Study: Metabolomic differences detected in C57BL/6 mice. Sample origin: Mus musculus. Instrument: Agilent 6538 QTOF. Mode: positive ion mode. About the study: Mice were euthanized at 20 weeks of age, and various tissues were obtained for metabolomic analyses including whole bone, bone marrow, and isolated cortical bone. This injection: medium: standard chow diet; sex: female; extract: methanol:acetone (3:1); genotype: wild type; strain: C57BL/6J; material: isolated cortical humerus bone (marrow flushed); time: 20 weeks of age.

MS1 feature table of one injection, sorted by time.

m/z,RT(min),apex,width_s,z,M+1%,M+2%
858.809,23.02,1.2e3,19,-,-,-
1106.700,23.02,1.1e3,29,-,-,-
840.820,23.02,1.1e3,11,-,-,-
844.782,23.04,2.1e3,50,-,-,-
956.739,23.04,1.9e3,57,-,-,-
1132.697,23.04,1.4e3,78,-,-,-
742.752,23.04,1.4e3,11,-,-,-
1200.693,23.04,1.3e3,68,1,70,-
385.287,23.04,1.3e3,61,-,-,-
447.283,23.04,1.3e3,38,-,-,-
1118.736,23.04,1.2e3,19,-,-,-
1012.705,23.04,1.1e3,20,-,-,-
449.352,23.04,1.1e3,61,-,-,-
410.847,23.07,2.7e3,38,-,-,-
693.843,23.07,2.4e3,60,-,-,-
706.580,23.07,1.8e3,63,-,-,-
1185.719,23.07,1.4e3,63,-,-,-
736.840,23.07,1.4e3,10,-,-,-
267.113,23.07,1.3e3,8,-,-,-
1144.753,23.07,1.2e3,11,-,-,-
190.039,23.07,1.2e3,7,-,-,-
1148.685,23.07,1.1e3,18,-,-,-
750.783,23.09,4.3e3,76,-,-,-
870.783,23.09,3.6e3,90,-,-,-
829.814,23.09,2.3e3,11,-,-,-
1158.707,23.09,2.2e3,82,1,54,-
776.800,23.09,2.1e3,25,-,-,-
499.894,23.09,1.9e3,22,-,-,-
980.757,23.09,1.8e3,91,-,-,-
148.932,23.09,1.2e3,20,-,-,-
936.820,23.09,1.1e3,10,-,-,-
217.923,23.09,1.1e3,45,-,-,-
886.757,23.11,3.2e3,84,-,-,-
273.160,23.11,2.3e3,72,-,-,-
897.797,23.11,2.2e3,89,-,-,-
240.224,23.11,1.7e3,11,-,-,-
677.859,23.11,1.4e3,59,-,-,-
324.322,23.11,1.2e3,27,-,-,-
598.842,23.14,4.6e3,91,-,-,-
490.861,23.14,3.1e3,94,-,-,-
252.959,23.14,1.6e3,30,-,-,-
1294.677,23.14,1.5e3,67,-,-,-
159.965,23.14,1.5e3,31,-,-,-
1252.700,23.14,1.4e3,102,1,109,-
1321.693,23.14,1.4e3,50,-,-,-
1404.642,23.14,1.3e3,11,-,-,-
1262.718,23.14,1.1e3,23,-,-,-
139.104,23.16,6.8e3,8,-,-,-
802.797,23.16,3.7e3,49,-,-,-
175.030,23.16,3.4e3,35,-,-,-
734.812,23.16,2.8e3,12,-,-,-
752.785,23.16,2.3e3,63,-,-,-
912.765,23.16,1.9e3,84,-,-,-
1007.765,23.16,1.6e3,33,-,-,-
678.892,23.16,1.4e3,23,-,-,-
245.095,23.18,4.3e3,38,-,-,-
369.258,23.18,2.2e3,53,-,-,-
269.985,23.18,1.9e3,29,-,-,-
1296.674,23.18,1.1e3,18,-,-,-
303.135,23.20,1.8e3,25,-,-,-
635.874,23.20,1.8e3,19,-,-,-
708.810,23.20,1.5e3,23,-,-,-
1202.691,23.20,1.2e3,12,-,-,-
1336.657,23.20,1.1e3,29,-,-,-
926.793,23.20,1.1e3,34,-,-,-
126.973,23.23,2.0e3,10,-,-,-
421.896,23.23,1.1e3,8,-,-,-
1348.703,23.23,1.1e3,20,-,-,-
295.087,23.25,2.7e3,33,-,-,-
940.794,23.25,1.8e3,41,-,-,-
204.058,23.25,1.3e3,19,-,-,-
162.996,23.27,3.5e3,12,-,-,-
915.768,23.27,1.3e3,15,-,-,-
446.893,23.27,1.1e3,16,-,-,-
437.190,23.29,2.9e3,20,-,-,-
116.102,23.29,2.8e3,44,-,-,-
329.188,23.29,1.8e3,42,-,-,-
998.764,23.29,1.7e3,48,1,59,-
1116.735,23.29,1.6e3,82,-,-,-
882.848,23.29,1.5e3,48,-,-,-
862.800,23.29,1.3e3,10,-,-,-
190.155,23.29,1.2e3,50,-,-,-
203.061,23.29,1.2e3,49,-,-,-
1091.737,23.29,1.2e3,14,-,-,-
829.804,23.32,2.3e3,60,-,-,-
774.863,23.32,1.1e3,14,-,-,-
1006.757,23.34,3.2e3,104,-,-,-
106.952,23.34,2.4e3,10,-,-,-
600.835,23.34,1.6e3,19,-,-,-
871.794,23.34,1.5e3,45,-,-,-
489.875,23.34,1.1e3,19,-,-,-
1022.732,23.36,2.6e3,84,-,-,-
1048.744,23.36,1.9e3,68,-,-,-
1075.750,23.36,1.3e3,59,-,-,-
858.809,23.36,1.2e3,11,-,-,-
162.992,23.39,4.8e3,69,-,-,-
160.031,23.39,1.4e3,22,-,-,-
153.116,23.39,1.3e3,20,-,-,-
323.039,23.39,1.2e3,22,-,-,-
118.938,23.39,1.2e3,29,-,-,-
